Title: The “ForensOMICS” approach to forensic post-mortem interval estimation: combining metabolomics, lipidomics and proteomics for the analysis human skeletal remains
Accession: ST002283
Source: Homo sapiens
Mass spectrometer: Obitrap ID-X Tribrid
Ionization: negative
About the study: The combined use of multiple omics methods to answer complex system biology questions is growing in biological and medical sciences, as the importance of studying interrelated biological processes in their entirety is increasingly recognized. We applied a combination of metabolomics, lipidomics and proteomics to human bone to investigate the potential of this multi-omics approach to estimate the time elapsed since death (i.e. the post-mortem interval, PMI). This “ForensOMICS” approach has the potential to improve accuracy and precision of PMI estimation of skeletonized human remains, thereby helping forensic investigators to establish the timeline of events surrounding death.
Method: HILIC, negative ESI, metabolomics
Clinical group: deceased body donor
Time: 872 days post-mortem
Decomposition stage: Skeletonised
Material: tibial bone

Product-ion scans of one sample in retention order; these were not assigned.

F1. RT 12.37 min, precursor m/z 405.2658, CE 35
mz <- c(332.269, 331.266, 314.257, 360.264, 374.820, 101.986, 81.021, 146.035, 246.018, 132.071)
ab <- c(100, 11, 6, 4, 4, 3, 3, 3, 3, 3)

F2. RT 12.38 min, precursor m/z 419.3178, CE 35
mz <- c(357.281, 89.024, 399.689, 86.065, 173.997, 210.992)
ab <- c(100, 52, 48, 46, 44, 40)

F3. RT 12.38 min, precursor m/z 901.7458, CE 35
mz <- c(598.088, 785.256, 572.588, 703.432, 544.917, 388.286, 574.878, 392.698, 407.127, 174.225, 226.860, 134.142, 113.002, 93.066, 94.094)
ab <- c(100, 89, 87, 84, 83, 81, 80, 79, 78, 68, 63, 57, 47, 47, 41)

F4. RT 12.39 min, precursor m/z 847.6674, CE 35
mz <- c(669.564, 801.661, 627.518, 398.762, 778.079, 741.597, 700.962, 222.176, 464.795, 603.630, 443.043, 298.299, 675.682, 748.697, 141.845, 143.833, 141.852, 109.054, 103.021)
ab <- c(100, 68, 63, 29, 28, 28, 27, 25, 25, 25, 25, 24, 24, 24, 21, 18, 17, 13, 13)

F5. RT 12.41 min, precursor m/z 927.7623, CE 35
mz <- c(599.092, 841.083, 522.564, 424.041, 675.342, 321.854, 733.983, 183.844, 207.054, 179.930, 162.040, 97.094)
ab <- c(100, 91, 88, 86, 83, 79, 74, 71, 64, 57, 57, 41)

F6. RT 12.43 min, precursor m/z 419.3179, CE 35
mz <- c(357.282, 89.024, 357.132, 312.087, 283.343)
ab <- c(100, 66, 39, 37, 37)

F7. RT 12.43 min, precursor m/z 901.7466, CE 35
mz <- c(365.295, 597.770, 330.111, 414.032, 344.250, 122.122, 111.032, 119.039, 129.020, 125.937, 110.000)
ab <- c(100, 95, 94, 85, 83, 62, 62, 62, 59, 58, 54)

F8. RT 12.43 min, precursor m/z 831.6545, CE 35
mz <- c(290.242, 332.024, 491.229, 193.874, 145.975, 126.007, 105.964)
ab <- c(100, 96, 93, 80, 79, 66, 57)

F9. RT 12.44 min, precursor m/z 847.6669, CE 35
mz <- c(669.567, 801.661, 627.519, 756.691, 594.995, 186.956, 211.241, 499.824, 488.736, 530.525, 415.187, 673.105, 283.078, 135.119, 129.994, 125.860)
ab <- c(100, 85, 81, 46, 43, 42, 41, 39, 36, 36, 35, 35, 34, 27, 27, 27)

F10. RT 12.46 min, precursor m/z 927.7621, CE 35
mz <- c(790.540, 356.011, 241.293, 160.877, 468.907, 412.193, 166.175, 119.905, 105.093, 107.978)
ab <- c(100, 91, 89, 89, 89, 79, 74, 55, 54, 50)

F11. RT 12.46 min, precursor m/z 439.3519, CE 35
mz <- c(129.117, 251.930, 273.765, 196.795, 66.917, 339.204, 391.676)
ab <- c(100, 96, 88, 82, 82, 81, 79)

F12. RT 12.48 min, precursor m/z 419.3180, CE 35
mz <- c(357.282, 89.024, 398.295, 238.029)
ab <- c(100, 57, 40, 36)

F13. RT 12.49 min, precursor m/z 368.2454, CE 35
mz <- c(324.092, 62.093, 314.014, 302.743, 111.056, 225.219)
ab <- c(100, 55, 45, 44, 42, 40)

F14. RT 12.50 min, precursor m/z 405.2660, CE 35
mz <- c(332.269, 360.264, 331.266, 314.257, 146.034, 230.870, 337.914, 322.730, 100.887, 228.239, 157.807)
ab <- c(100, 11, 11, 7, 6, 6, 5, 5, 5, 5, 5)

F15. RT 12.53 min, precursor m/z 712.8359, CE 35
mz <- c(304.915, 174.957, 372.902, 708.790, 144.142, 159.142, 684.550, 670.208, 115.884, 327.654)
ab <- c(100, 61, 32, 14, 13, 13, 13, 13, 13, 12)

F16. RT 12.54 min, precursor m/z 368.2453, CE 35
mz <- c(324.092, 296.096, 224.076, 229.944, 319.228, 214.136, 233.768)
ab <- c(100, 67, 49, 33, 30, 30, 27)

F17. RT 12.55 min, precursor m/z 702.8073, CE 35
mz <- c(304.914, 174.956, 294.885, 430.861, 312.377, 225.149, 367.096, 191.991, 212.929, 172.189, 256.730, 379.040)
ab <- c(100, 42, 38, 35, 33, 31, 30, 29, 28, 28, 27, 26)

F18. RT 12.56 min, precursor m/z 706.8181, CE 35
mz <- c(304.915, 174.956, 434.872, 376.929, 120.953, 339.293, 223.854, 365.112, 321.000, 151.069, 194.918, 185.028, 270.125, 140.875, 398.311, 182.064)
ab <- c(100, 87, 81, 25, 24, 23, 22, 22, 21, 21, 21, 21, 21, 20, 20, 18)

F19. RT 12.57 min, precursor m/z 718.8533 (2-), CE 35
mz <- c(147.311, 173.401, 173.411, 174.955, 242.942, 147.302, 147.329, 147.321, 147.293, 446.902, 310.929, 672.360, 378.915, 1239.016, 147.285, 1349.542, 304.914, 362.125, 444.841, 231.445, 258.468, 256.270)
ab <- c(100, 76, 68, 54, 49, 45, 44, 40, 35, 32, 30, 29, 29, 28, 27, 26, 24, 24, 24, 23, 23, 22)

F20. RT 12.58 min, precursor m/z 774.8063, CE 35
mz <- c(304.913, 174.955, 434.867, 596.383, 462.663, 518.666, 257.828, 391.784, 343.737, 372.327, 213.904, 262.125, 242.825, 181.137, 97.120, 119.093, 101.093, 95.106, 106.056, 91.028)
ab <- c(100, 91, 72, 52, 47, 42, 35, 35, 33, 32, 32, 32, 32, 28, 27, 23, 21, 20, 20, 20)

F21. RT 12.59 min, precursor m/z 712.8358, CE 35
mz <- c(304.915, 174.956, 372.901, 440.888, 534.680, 284.067, 661.612, 107.958, 514.990, 85.089, 90.954)
ab <- c(100, 72, 24, 22, 12, 11, 11, 11, 10, 10, 10)

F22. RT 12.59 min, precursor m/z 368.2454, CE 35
mz <- c(324.092, 224.077, 296.097, 199.044, 241.962, 291.944, 359.050, 101.057)
ab <- c(100, 78, 57, 45, 34, 34, 28, 25)

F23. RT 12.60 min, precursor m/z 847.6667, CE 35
mz <- c(669.565, 627.518, 801.662, 288.062, 645.219, 213.061, 282.796, 210.898, 230.213, 758.630, 200.151, 374.980, 154.010, 169.007, 148.849, 141.882, 118.884, 93.881, 107.865)
ab <- c(100, 75, 60, 37, 34, 34, 33, 33, 33, 33, 30, 30, 30, 29, 26, 24, 21, 20, 18)

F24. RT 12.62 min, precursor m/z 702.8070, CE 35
mz <- c(304.915, 294.886, 362.873, 174.956, 390.231, 101.937, 666.324, 238.063, 539.830, 304.896, 175.877)
ab <- c(100, 83, 74, 62, 45, 37, 36, 36, 34, 33, 32)

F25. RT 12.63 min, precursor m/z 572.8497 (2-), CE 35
mz <- c(173.406, 164.926, 300.900, 174.955, 232.914, 368.888, 242.943, 310.928, 398.199, 1124.227, 806.206, 307.210, 995.612, 346.660, 300.918, 216.375, 597.967, 404.984, 168.139, 136.217, 109.742, 112.872)
ab <- c(100, 43, 37, 33, 30, 30, 24, 10, 9, 9, 9, 9, 9, 8, 8, 8, 8, 8, 8, 6, 5, 5)

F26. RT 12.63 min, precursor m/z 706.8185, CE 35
mz <- c(434.873, 174.956, 304.915, 502.861, 674.006, 367.108, 629.624, 85.007, 352.074, 338.728)
ab <- c(100, 96, 92, 25, 22, 21, 19, 18, 18, 17)

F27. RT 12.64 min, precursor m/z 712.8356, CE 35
mz <- c(304.915, 174.956, 440.891, 372.901, 199.149, 476.572, 226.160, 610.566, 90.903, 443.179, 345.748, 181.203, 82.068)
ab <- c(100, 60, 36, 15, 12, 12, 11, 11, 10, 10, 10, 10, 9)

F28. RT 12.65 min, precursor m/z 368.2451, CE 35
mz <- c(324.092, 224.076, 296.096, 156.998, 148.089, 229.907, 172.159, 279.988, 279.295)
ab <- c(100, 64, 48, 48, 38, 32, 30, 29, 28)

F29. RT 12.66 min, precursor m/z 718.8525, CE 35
mz <- c(174.956, 242.944, 378.919, 525.298, 550.158, 221.905, 162.101, 298.797, 373.980, 176.193)
ab <- c(100, 58, 44, 27, 21, 21, 20, 19, 19, 18)

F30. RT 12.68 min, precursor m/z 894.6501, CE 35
mz <- c(638.162, 559.719, 689.832, 639.745, 536.618, 287.831, 270.294, 211.036, 261.857, 211.821, 162.991, 129.012, 118.855, 124.848, 99.929, 121.025, 96.133)
ab <- c(100, 93, 92, 83, 81, 75, 73, 72, 69, 67, 66, 60, 54, 54, 52, 51, 44)

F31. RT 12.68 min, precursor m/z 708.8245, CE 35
mz <- c(174.956, 164.927, 241.823, 400.836, 704.486, 184.898, 345.778, 173.974, 81.055)
ab <- c(100, 93, 49, 49, 49, 47, 46, 41, 40)

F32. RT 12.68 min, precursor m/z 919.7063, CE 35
mz <- c(743.607, 875.703, 742.607, 741.604, 504.854, 382.821, 740.896, 156.806, 554.355, 393.939, 147.956, 172.041, 163.881, 148.886, 138.890, 147.179, 115.101, 103.939)
ab <- c(100, 48, 22, 18, 3, 3, 3, 3, 3, 3, 2, 2, 2, 2, 2, 2, 2, 1)

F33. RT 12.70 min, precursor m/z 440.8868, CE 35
mz <- c(174.955, 304.913, 146.961, 288.937, 109.144, 254.835)
ab <- c(100, 84, 32, 3, 3, 3)

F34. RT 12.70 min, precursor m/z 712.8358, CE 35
mz <- c(304.914, 174.956, 372.901, 440.889, 530.596, 385.787, 611.286, 89.120, 175.913, 396.689, 168.094, 97.861, 106.137)
ab <- c(100, 59, 25, 25, 14, 13, 12, 12, 12, 12, 11, 10, 10)

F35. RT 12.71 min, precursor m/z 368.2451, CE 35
mz <- c(324.091, 224.076, 296.097, 191.997, 89.980, 351.293, 305.884, 116.945, 68.070, 99.966)
ab <- c(100, 82, 44, 27, 27, 27, 25, 25, 23, 23)

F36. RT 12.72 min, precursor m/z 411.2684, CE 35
mz <- c(78.919, 241.738, 157.870, 75.965)
ab <- c(100, 44, 40, 39)

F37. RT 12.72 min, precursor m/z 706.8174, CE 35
mz <- c(304.915, 434.873, 174.956, 502.859, 166.209, 270.201, 487.718, 95.967)
ab <- c(100, 96, 57, 23, 19, 18, 18, 18)

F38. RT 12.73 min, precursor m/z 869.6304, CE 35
mz <- c(387.778, 842.313, 249.767, 470.704, 254.129, 200.018, 125.086, 183.850, 108.071, 111.927)
ab <- c(100, 97, 92, 92, 90, 89, 75, 74, 70, 53)

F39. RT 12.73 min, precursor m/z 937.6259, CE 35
mz <- c(892.623, 173.402, 173.412, 419.306, 406.594, 200.727, 219.353, 169.266, 115.493, 106.516, 117.275, 115.221, 110.458)
ab <- c(100, 81, 55, 9, 8, 8, 8, 7, 6, 6, 6, 6, 5)

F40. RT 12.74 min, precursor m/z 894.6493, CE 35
mz <- c(790.690, 446.505, 785.724, 445.286, 724.564, 361.724, 142.946, 220.877, 218.887, 162.048, 124.923, 97.046)
ab <- c(100, 100, 93, 87, 86, 77, 77, 75, 74, 70, 59, 44)

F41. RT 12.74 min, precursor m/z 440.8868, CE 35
mz <- c(304.913, 174.955, 146.961, 354.704, 365.412, 117.853, 137.179, 78.891)
ab <- c(100, 96, 31, 3, 3, 3, 3, 3)

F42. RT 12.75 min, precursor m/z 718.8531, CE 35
mz <- c(174.956, 242.944, 310.931, 378.917, 672.359, 160.807, 153.982, 213.149, 356.048, 188.119, 412.472, 368.294, 413.437, 182.913, 150.989, 244.212, 462.972, 247.069)
ab <- c(100, 51, 40, 39, 31, 21, 20, 20, 20, 19, 19, 19, 19, 19, 19, 19, 18, 18)

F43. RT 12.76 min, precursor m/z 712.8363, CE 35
mz <- c(304.914, 174.956, 372.901, 440.890, 320.892, 137.859, 515.890)
ab <- c(100, 63, 28, 20, 11, 10, 10)

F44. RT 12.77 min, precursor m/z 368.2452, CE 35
mz <- c(324.091, 296.096, 96.046, 247.217, 166.992, 224.076, 67.085, 352.994)
ab <- c(100, 77, 41, 41, 39, 35, 34, 33)

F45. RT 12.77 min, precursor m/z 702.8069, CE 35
mz <- c(304.915, 294.886, 174.956, 164.927, 430.859, 645.879, 606.897, 237.880, 455.402, 145.995, 473.415, 252.245, 364.895, 116.986)
ab <- c(100, 47, 46, 43, 41, 30, 29, 29, 27, 27, 26, 25, 24, 23)

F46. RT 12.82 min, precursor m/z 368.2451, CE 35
mz <- c(324.091, 266.801, 114.085)
ab <- c(100, 72, 61)

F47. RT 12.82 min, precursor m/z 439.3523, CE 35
mz <- c(311.329, 252.067, 342.105, 301.676, 381.104, 159.078, 173.899, 309.160, 74.040)
ab <- c(100, 84, 82, 79, 76, 76, 75, 74, 67)

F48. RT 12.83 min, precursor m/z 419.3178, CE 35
mz <- c(89.024, 357.281, 301.285, 245.195, 148.956)
ab <- c(100, 98, 64, 58, 56)

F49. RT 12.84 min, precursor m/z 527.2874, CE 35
mz <- c(391.232, 481.281, 120.939, 269.950, 348.981, 488.163, 377.854, 290.948, 403.931)
ab <- c(100, 81, 41, 40, 38, 36, 36, 36, 35)

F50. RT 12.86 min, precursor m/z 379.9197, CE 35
mz <- c(174.955, 175.959, 300.225, 146.960, 355.332, 104.926, 100.974)
ab <- c(100, 59, 40, 40, 40, 39, 34)

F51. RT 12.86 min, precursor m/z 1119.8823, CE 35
mz <- c(941.780, 873.693, 813.319, 575.981, 369.650, 393.384, 375.866, 346.418, 306.814, 195.205, 237.032, 166.857, 154.911, 193.148)
ab <- c(100, 23, 22, 21, 21, 20, 19, 19, 18, 17, 17, 16, 16, 15)

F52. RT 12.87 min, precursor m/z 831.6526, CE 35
mz <- c(831.657, 473.774, 669.495, 429.451, 629.190, 411.903, 321.321, 162.985, 171.969, 167.138, 140.001, 132.047, 143.165, 116.138, 124.104, 94.038, 98.901)
ab <- c(100, 98, 93, 81, 81, 81, 74, 69, 63, 61, 60, 57, 52, 47, 46, 43, 42)

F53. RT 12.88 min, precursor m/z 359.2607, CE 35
mz <- c(331.266, 295.166, 264.086, 234.803, 83.872)
ab <- c(100, 34, 33, 28, 27)

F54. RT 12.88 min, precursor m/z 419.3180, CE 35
mz <- c(357.281, 89.024, 203.133, 395.331, 75.988, 116.111, 272.933, 97.043)
ab <- c(100, 60, 37, 36, 34, 33, 33, 29)

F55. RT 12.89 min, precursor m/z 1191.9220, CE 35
mz <- c(1056.869, 975.994, 642.005, 794.079, 494.508, 726.479, 1089.840, 936.312, 840.402, 404.919, 429.042, 489.503, 126.053, 118.956, 113.134)
ab <- c(100, 48, 46, 44, 42, 42, 42, 42, 41, 41, 39, 39, 28, 26, 23)

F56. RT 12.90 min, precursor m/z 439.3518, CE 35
mz <- c(176.100, 404.388, 105.070, 312.031, 105.856)
ab <- c(100, 98, 87, 86, 80)

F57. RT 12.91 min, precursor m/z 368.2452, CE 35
mz <- c(173.407, 86.087, 150.594, 63.152, 74.473)
ab <- c(100, 10, 9, 9, 8)

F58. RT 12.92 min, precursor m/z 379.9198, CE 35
mz <- c(175.959, 174.955, 146.960, 147.964, 199.091, 298.067, 63.086, 148.113)
ab <- c(100, 95, 67, 63, 39, 37, 31, 30)

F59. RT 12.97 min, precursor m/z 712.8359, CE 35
mz <- c(304.914, 174.956, 440.889, 372.901, 442.811, 632.782, 434.370, 314.360, 160.972, 202.224)
ab <- c(100, 88, 25, 19, 14, 12, 12, 11, 11, 10)

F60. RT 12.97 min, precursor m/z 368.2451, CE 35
mz <- c(324.091, 224.076, 296.097, 220.745, 328.087, 249.823, 299.103)
ab <- c(100, 91, 60, 48, 46, 41, 40)

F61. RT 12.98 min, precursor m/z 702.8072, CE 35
mz <- c(304.914, 294.885, 174.956, 430.861, 142.824, 616.221, 634.769, 81.099)
ab <- c(100, 95, 70, 38, 35, 34, 34, 34)

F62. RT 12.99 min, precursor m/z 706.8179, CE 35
mz <- c(304.914, 434.873, 174.956, 502.860, 164.928, 673.324, 235.827, 160.945)
ab <- c(100, 84, 63, 28, 22, 19, 18, 17)

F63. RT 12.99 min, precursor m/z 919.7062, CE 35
mz <- c(742.607, 874.703, 741.604, 628.522, 610.513, 874.801, 609.508, 627.513, 760.615, 873.699, 742.550, 646.639, 356.867, 244.286, 578.713, 493.086)
ab <- c(100, 51, 22, 3, 2, 2, 2, 2, 2, 2, 2, 1, 1, 1, 1, 1)
